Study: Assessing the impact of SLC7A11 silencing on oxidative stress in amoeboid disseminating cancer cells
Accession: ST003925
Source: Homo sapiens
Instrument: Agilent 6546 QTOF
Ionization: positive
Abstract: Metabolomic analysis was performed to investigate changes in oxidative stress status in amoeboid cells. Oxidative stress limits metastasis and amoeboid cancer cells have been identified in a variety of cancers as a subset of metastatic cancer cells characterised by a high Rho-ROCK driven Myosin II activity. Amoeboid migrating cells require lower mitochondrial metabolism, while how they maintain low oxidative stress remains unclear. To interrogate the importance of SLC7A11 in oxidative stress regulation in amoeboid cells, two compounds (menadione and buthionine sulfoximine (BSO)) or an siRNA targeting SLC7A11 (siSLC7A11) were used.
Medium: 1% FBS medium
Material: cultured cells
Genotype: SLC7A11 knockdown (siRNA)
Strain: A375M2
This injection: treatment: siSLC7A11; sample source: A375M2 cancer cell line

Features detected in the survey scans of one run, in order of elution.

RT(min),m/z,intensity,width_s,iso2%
8.04,143.081,1.9e4,6,-
8.04,140.106,1.6e4,6,-
8.04,110.059,1.1e4,7,-
8.04,101.070,8.1e3,5,-
8.04,231.082,7.3e3,4,-
8.04,114.091,7.2e3,5,-
8.04,181.096,6.4e3,6,-
8.04,115.086,6.2e3,5,-
8.06,669.026,1.3e4,4,-
8.06,254.185,9.5e3,5,-
8.06,844.987,8.7e3,3,-
8.06,829.017,4.6e3,6,-
8.08,213.535,9.6e3,20,-
8.09,326.076,6.9e3,19,-
8.09,1386.868,6.8e3,7,-
8.11,269.055,1.6e4,7,-
8.11,891.250,1.0e4,16,-
8.11,129.995,8.0e3,16,-
8.11,295.073,6.3e3,15,-
8.11,259.037,5.8e3,12,-
8.11,377.118,5.0e3,14,-
8.13,1511.302,8.5e3,16,-
8.13,1255.136,7.7e3,17,-
8.13,250.151,6.5e3,4,-
8.13,398.097,6.2e3,19,-
8.13,633.075,5.3e3,7,-
8.13,418.106,5.1e3,5,-
8.13,433.677,4.7e3,7,-
8.13,433.587,4.5e3,8,-
8.14,472.088,1.7e4,19,-
8.14,302.194,1.6e4,8,-
8.14,102.091,1.3e4,8,-
8.14,295.127,1.0e4,10,-
8.14,909.224,9.7e3,9,-
8.14,1101.152,8.7e3,18,44
8.14,471.203,7.7e3,5,-
8.14,123.116,6.7e3,4,-
8.14,521.332,6.5e3,8,-
8.14,1217.189,6.2e3,17,-
8.14,860.956,5.6e3,8,-
8.14,162.021,5.5e3,16,-
8.14,1117.120,5.4e3,17,-
8.14,342.041,5.2e3,18,-
8.14,1514.296,4.7e3,9,-
8.14,1277.109,4.7e3,7,-
8.14,354.164,4.6e3,6,-
8.14,910.223,4.5e3,16,-
8.16,631.072,2.0e4,19,-
8.16,144.065,1.2e4,5,-
8.16,100.075,9.2e3,10,-
8.16,1085.189,9.1e3,9,-
8.16,561.194,6.5e3,9,-
8.16,601.329,6.3e3,7,-
8.16,116.033,5.8e3,7,-
8.16,490.157,5.7e3,8,-
8.16,468.279,4.9e3,8,-
8.18,433.122,2.2e4,13,-
8.18,537.183,1.1e4,7,-
8.18,906.216,1.1e4,16,30
8.18,438.092,8.4e3,18,-
8.18,364.115,5.8e3,10,-
8.18,433.801,4.9e3,9,-
8.19,890.249,2.2e4,16,-
8.19,376.115,2.1e4,15,-
8.19,313.083,1.7e4,16,-
8.19,199.070,1.1e4,14,-
8.19,433.485,8.9e3,16,-
8.19,598.191,7.1e3,15,-
8.19,114.000,6.9e3,15,-
8.19,433.536,6.9e3,13,-
8.19,156.010,6.0e3,15,-
8.19,145.060,5.5e3,15,-
8.19,1065.215,5.0e3,14,-
8.19,102.054,4.7e3,17,-
8.19,139.032,4.7e3,14,-
8.19,1602.927,4.6e3,10,-
8.19,892.250,4.6e3,14,-
8.19,213.068,4.5e3,16,-
8.21,130.049,2.3e4,16,-
8.21,127.062,2.3e4,15,-
8.21,230.047,1.8e4,16,-
8.21,373.108,1.7e4,16,-
8.21,889.244,1.7e4,17,-
8.21,239.083,1.5e4,16,-
8.21,1473.356,1.5e4,15,49
8.21,258.089,1.5e4,17,-
8.21,142.031,1.4e4,15,-
8.21,433.409,1.1e4,15,-
8.21,129.065,1.1e4,11,-
8.21,259.073,1.1e4,16,-
8.21,1335.340,1.0e4,16,51
8.21,433.435,9.2e3,15,-
8.21,1044.231,8.7e3,16,35
8.21,112.021,7.6e3,15,-
8.21,1515.455,7.4e3,7,-
8.21,433.507,7.3e3,15,-
8.21,1297.897,6.8e3,9,-
8.21,1514.459,6.2e3,7,-
8.21,136.038,6.1e3,14,-
8.21,1385.374,5.1e3,9,-
